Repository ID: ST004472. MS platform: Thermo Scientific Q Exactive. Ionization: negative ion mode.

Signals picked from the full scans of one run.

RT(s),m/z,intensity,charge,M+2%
479,140.986,5.1e5,-,-
479,168.066,4.1e5,1,-
480,94.965,1.8e5,-,-
480,157.087,1.3e5,-,-
480,158.040,1.1e5,-,-
480,162.842,1.1e5,-,-
480,319.139,3.8e5,1,-
480,118.041,1.5e5,-,-
480,325.107,1.3e5,-,-
480,136.051,1.2e5,-,-
480,191.082,5.5e5,1,-
480,129.055,3.2e5,-,-
480,99.009,1.2e5,-,-
481,85.029,2.1e5,-,-
481,183.060,1.5e5,-,-
481,195.010,1.5e5,-,-
481,257.819,1.1e5,-,-
481,118.969,1.3e5,-,-
481,115.040,5.1e5,-,-
481,411.107,4.7e5,1,32
481,193.013,4.6e5,-,-
482,129.019,8.2e5,1,-
482,74.024,1.5e5,-,-
482,278.975,1.1e5,-,-
482,130.996,2.2e5,-,-
482,114.031,2.0e5,-,-
482,130.957,1.9e5,-,-
482,128.999,3.1e5,-,-
482,276.977,3.0e5,-,-
482,141.980,2.0e5,-,-
482,261.088,1.5e5,-,-
483,235.072,7.7e5,1,-
483,132.012,8.9e5,-,-
483,116.972,3.8e5,-,-
483,223.029,2.3e5,-,-
483,155.911,7.3e5,-,-
483,157.908,5.6e5,1,25
483,272.034,2.3e5,1,-
483,205.050,2.3e5,-,-
483,366.141,1.8e5,-,-
483,195.088,1.4e5,-,-
483,214.072,1.1e5,-,-
484,255.233,8.8e5,-,-
484,190.037,5.6e5,-,-
484,224.067,4.9e5,-,-
484,227.067,3.4e5,-,-
484,293.078,2.8e5,1,11
484,150.056,2.5e5,-,-
484,243.098,2.5e5,1,-
484,191.019,1.8e5,-,-
484,170.024,1.5e5,-,-
484,259.039,1.3e5,-,-
484,433.008,1.3e5,-,-
484,189.034,1.2e5,-,-
484,166.051,1.1e5,-,-
484,136.891,6.0e5,-,-
484,208.986,5.8e5,1,31
484,194.045,3.4e5,-,-
484,226.012,2.1e5,-,-
484,213.051,1.4e5,-,-
484,111.009,1.2e5,-,-
484,180.077,1.1e5,-,-
484,299.028,1.1e5,-,-
484,294.032,4.6e5,1,37
484,341.032,3.3e5,-,-
484,297.031,3.1e5,-,-
484,225.051,1.5e5,-,-
484,265.037,1.4e5,-,-
484,343.029,1.4e5,-,-
484,306.059,1.1e5,-,-
485,173.004,6.9e5,-,-
485,142.998,6.7e5,1,-
485,192.030,2.2e5,-,-
485,287.964,1.6e5,-,-
485,321.112,1.5e5,-,-
485,329.152,2.5e5,1,31
485,175.001,2.5e5,-,-
485,148.040,2.2e5,-,-
485,173.009,1.9e5,-,-
485,220.032,1.8e5,-,-
485,135.894,2.3e5,-,-
485,186.924,1.8e5,-,-
486,87.045,4.2e5,-,-
487,305.056,5.4e5,-,-
487,129.092,2.3e5,-,-
487,80.965,1.9e5,-,-
487,146.024,1.3e5,-,-
487,246.056,2.2e5,-,-
487,375.131,1.1e5,-,-
488,197.043,1.2e5,-,-
488,225.026,2.1e5,-,-
488,155.865,1.2e5,-,-
489,71.013,1.8e5,-,-
489,83.025,4.7e5,-,-
489,171.102,1.4e5,-,-
490,283.264,5.5e5,-,-
490,256.236,1.6e5,-,-
490,435.151,1.3e5,-,-
490,153.868,1.8e5,-,-
495,73.029,8.9e5,-,-
496,321.051,1.9e5,-,-
498,101.061,5.6e5,-,-
498,236.004,1.3e5,-,-
498,156.018,1.6e5,-,-
499,254.015,4.3e5,1,-
499,311.040,1.3e5,-,-
499,111.020,2.4e5,-,-
499,249.098,2.1e5,-,-
499,243.135,1.6e5,-,-
500,632.300,3.5e5,1,9
500,252.045,1.1e5,-,-
500,309.043,3.2e5,-,-
500,155.009,2.8e5,-,-
501,336.062,1.5e5,-,-
502,250.048,1.6e5,-,-
502,273.066,5.3e5,-,-
504,106.041,1.1e5,-,-
504,115.076,4.2e5,-,-
505,164.836,8.2e5,-,-
505,201.802,4.0e5,-,-
505,187.861,2.7e5,-,-
505,193.815,2.1e5,-,-
505,189.858,1.7e5,-,-
505,158.846,1.5e5,-,-
506,130.051,2.7e5,-,-
506,97.965,1.3e5,-,-
506,276.066,2.6e5,-,-
507,255.822,1.1e5,-,-
508,88.997,1.4e5,-,-
509,176.002,2.3e5,-,-
510,127.001,1.5e5,-,-
510,89.052,1.6e5,-,-
510,103.074,1.3e5,-,-
510,162.042,2.4e5,1,-
511,124.984,4.6e5,-,-
512,103.006,1.6e5,-,-
512,92.034,3.1e5,-,-
512,267.095,2.5e5,-,-
512,307.112,1.6e5,-,-
513,74.024,1.1e5,-,-
514,185.043,1.2e5,-,-
515,88.998,1.5e5,-,-
518,74.024,1.1e5,-,-
520,151.026,5.8e5,-,-
520,99.009,3.8e5,-,-
520,267.073,2.2e5,-,-
521,174.017,2.2e5,1,-
521,214.021,1.1e5,-,-
523,164.140,2.3e5,-,-
524,144.103,2.0e5,-,-
525,119.947,4.9e5,-,-
528,130.051,3.1e5,-,-
529,164.138,4.5e5,-,-
529,88.040,3.4e5,-,-
530,74.024,1.1e5,-,-
530,164.003,4.8e5,-,-
530,186.103,3.4e5,-,-
530,119.035,1.9e5,-,-
532,217.998,6.1e5,-,-
532,164.003,5.2e5,1,-
532,218.203,4.5e5,-,-
532,281.249,1.5e5,-,-
533,303.081,7.0e5,-,-
533,88.040,5.9e5,-,-
533,300.106,2.1e5,-,-
533,244.099,1.3e5,-,-
533,203.175,1.1e5,-,-
533,334.020,1.1e5,-,-
534,148.048,2.0e5,-,-
534,219.077,1.6e5,-,-
534,72.009,1.1e5,-,-
534,400.054,1.1e5,-,-
534,88.040,6.7e5,-,-
534,322.077,5.7e5,1,-
534,303.029,4.5e5,1,-
534,445.199,4.0e5,1,-
534,278.059,1.8e5,-,-
534,321.080,1.5e5,-,-
534,74.024,1.1e5,-,-
534,459.195,1.1e5,1,-
534,361.039,1.1e5,-,-
534,276.061,5.8e5,-,-
535,119.947,4.0e5,-,-
535,146.082,9.7e5,1,-
535,119.035,3.0e5,-,-
535,364.123,1.5e5,-,-
535,202.991,1.2e5,-,-
536,127.076,4.1e5,-,-
536,217.997,3.7e5,-,-
536,285.085,1.6e5,1,-
536,244.082,1.1e5,-,-
537,164.139,7.4e5,-,-
537,203.176,1.3e5,-,-
537,101.061,5.5e5,-,-
538,119.947,4.0e5,-,-
538,116.972,2.2e5,-,-
538,72.009,1.1e5,-,-
538,164.002,4.9e5,-,-
539,165.069,2.8e5,-,-
539,246.074,7.9e5,-,-
540,101.061,4.8e5,-,-
540,200.048,1.4e5,-,-
541,116.050,3.8e5,-,-
541,164.138,8.6e5,-,-
541,105.989,6.9e5,-,-
541,164.003,6.7e5,-,-
541,329.151,1.2e5,1,-
542,164.004,8.0e5,-,-
542,158.061,2.5e5,-,-
542,261.041,1.7e5,-,-
543,194.045,1.7e5,-,-
543,119.050,1.5e5,-,-
543,239.059,1.2e5,-,-
543,199.037,4.7e5,-,-
543,121.944,1.8e5,-,-
543,351.132,1.4e5,-,-
543,148.048,2.8e5,-,-
544,74.024,1.1e5,-,-
544,130.134,3.8e5,-,-
544,122.976,2.4e5,-,-
545,235.953,3.7e5,-,-
545,260.059,3.1e5,-,-
545,130.039,4.8e5,-,-
545,259.129,1.1e5,-,-
545,222.030,2.9e5,-,-
546,164.005,7.8e5,1,-
547,226.012,1.6e5,-,-
548,182.929,1.2e5,-,-
548,118.066,1.1e5,-,-
548,210.931,1.9e5,-,-
548,218.208,1.3e5,-,-
549,72.009,1.2e5,-,-
549,164.003,6.6e5,-,-
549,209.949,6.6e5,-,-
550,119.947,4.9e5,-,-
550,130.135,7.9e5,-,-
551,101.061,4.2e5,-,-
551,74.024,1.4e5,-,-
551,138.019,4.3e5,-,-
552,144.045,1.4e5,-,-
553,101.061,4.0e5,-,-
553,119.035,7.5e5,-,-
553,141.069,1.1e5,-,-
554,317.148,1.6e5,-,-
554,225.055,1.2e5,-,-
554,130.041,8.5e5,-,-
555,302.106,3.6e5,-,-
555,152.996,2.0e5,-,-
555,260.023,1.6e5,-,-
555,196.025,1.4e5,-,-
555,115.076,3.7e5,-,-
555,191.019,2.0e5,-,-
556,137.035,3.2e5,-,-
557,101.061,4.4e5,-,-
557,164.003,3.1e5,-,-
557,93.046,1.7e5,-,-
557,112.985,1.5e5,-,-
558,154.947,1.7e5,-,-
558,138.019,4.1e5,-,-
558,101.061,4.0e5,-,-
558,271.047,1.8e5,-,-
559,83.025,4.7e5,-,-
559,167.013,1.8e5,-,-
559,100.004,1.5e5,-,-
559,130.051,7.6e5,-,-
559,215.103,2.4e5,-,-
560,119.947,5.0e5,-,-
560,138.019,4.6e5,-,-
560,74.024,4.6e5,-,-
560,173.004,4.6e5,-,-
560,162.839,3.4e5,-,-
560,164.836,1.1e5,-,-
561,180.981,1.2e5,-,-
561,141.071,1.1e5,-,-
561,74.024,4.6e5,-,-
561,215.014,1.7e5,-,-
562,120.020,1.2e5,-,-
562,183.037,1.2e5,-,-
562,208.934,4.1e5,-,-
562,120.016,1.5e5,-,-
562,139.984,1.4e5,-,-
562,165.022,1.4e5,-,-
562,407.039,1.3e5,-,-
563,138.019,4.5e5,1,-
563,217.003,3.8e5,-,-
563,168.066,2.7e5,-,-
563,150.056,1.2e5,-,-
564,124.984,3.2e5,-,-
564,175.001,1.8e5,-,-
564,140.964,1.1e5,-,-
564,147.045,7.4e5,-,-
564,196.994,2.1e5,-,-
564,190.036,1.7e5,-,-
564,250.981,1.7e5,-,-
564,203.023,3.7e5,-,-
564,202.025,2.7e5,-,-
564,215.065,2.7e5,-,-
564,87.020,1.8e5,-,-
565,85.999,6.0e5,-,-
565,160.842,3.3e5,-,-
565,106.041,8.3e5,-,-
565,83.025,7.2e5,-,-
565,105.989,6.1e5,-,-
565,283.164,5.3e5,1,10
565,272.099,3.4e5,1,-
565,172.957,3.4e5,-,-
565,200.023,2.7e5,-,-
565,278.000,2.7e5,-,-
565,116.972,2.5e5,-,-
565,265.075,2.1e5,-,-
565,164.138,2.1e5,-,-
565,109.040,1.4e5,-,-
565,221.030,1.3e5,-,-
565,232.068,1.1e5,-,-
565,141.070,1.1e5,-,-
565,156.991,5.2e5,-,-
565,134.047,5.2e5,-,-
565,224.165,4.7e5,-,-
565,188.046,3.1e5,-,-
565,286.088,1.8e5,-,-
565,336.148,1.5e5,-,-
565,343.172,1.5e5,-,-
566,250.111,9.0e5,1,4
566,87.009,2.5e5,-,-
566,334.093,1.9e5,-,-
567,145.025,1.9e5,-,-
567,95.025,1.2e5,-,-
567,176.981,1.1e5,-,-
567,102.019,2.8e5,-,-
567,173.009,1.3e5,-,-
568,199.055,2.4e5,-,-
568,322.114,1.1e5,-,-
568,115.040,5.0e5,-,-
568,164.140,1.3e5,-,-
568,321.130,1.1e5,-,-
568,322.069,3.2e5,-,-
568,103.003,1.5e5,-,-
568,236.004,1.1e5,-,-
568,114.019,1.1e5,-,-
568,77.015,1.1e5,-,-
569,126.019,3.4e5,-,-
569,203.103,1.9e5,-,-
569,313.086,1.5e5,-,-
569,253.031,1.2e5,-,-
569,185.022,4.7e5,-,-
569,196.061,4.4e5,-,-
569,173.082,4.2e5,1,-
569,344.098,4.2e5,-,-
569,206.030,1.3e5,-,-
569,175.024,5.5e5,-,-
569,350.109,5.1e5,-,-
569,254.015,4.6e5,-,-
569,317.048,3.2e5,-,-
569,88.004,2.8e5,-,-
569,239.095,1.4e5,-,-
570,361.075,5.2e5,1,-
570,173.093,4.4e5,-,-
570,575.142,2.5e5,1,-
570,74.024,2.4e5,-,-
570,232.102,2.2e5,-,-
570,206.049,1.3e5,-,-
570,177.040,1.3e5,-,-
570,145.061,1.1e5,-,-
570,159.066,1.1e5,-,-
570,144.030,8.9e5,-,-
570,139.051,2.6e5,-,-
570,105.019,1.9e5,-,-
570,286.141,1.3e5,-,-
570,675.095,4.6e5,1,-
570,147.045,4.0e5,-,-
570,196.072,3.5e5,-,-
570,99.045,2.5e5,-,-
570,171.066,1.6e5,-,-
570,319.094,1.6e5,-,-
570,259.120,1.6e5,-,-
570,145.050,1.5e5,-,-
570,475.189,1.4e5,-,-
571,261.028,5.4e5,1,-
571,217.083,1.6e5,-,-
571,259.073,1.5e5,-,-
571,244.130,1.3e5,-,-
571,342.083,1.3e5,-,-
571,158.020,4.2e5,-,-
571,306.040,3.6e5,1,11
571,436.969,3.2e5,1,-
571,165.019,2.7e5,-,-
571,158.939,2.2e5,-,-
571,294.094,1.9e5,-,-
571,497.171,1.4e5,-,-
572,199.969,5.1e5,-,-
572,221.066,4.6e5,1,-
572,181.029,2.7e5,-,-
572,357.109,2.1e5,-,-
572,203.067,2.0e5,-,-
572,96.960,1.5e5,-,-
572,698.122,1.4e5,-,-
572,279.094,3.4e5,-,-
572,217.102,1.9e5,-,-
572,333.043,1.3e5,-,-
572,197.808,1.2e5,-,-
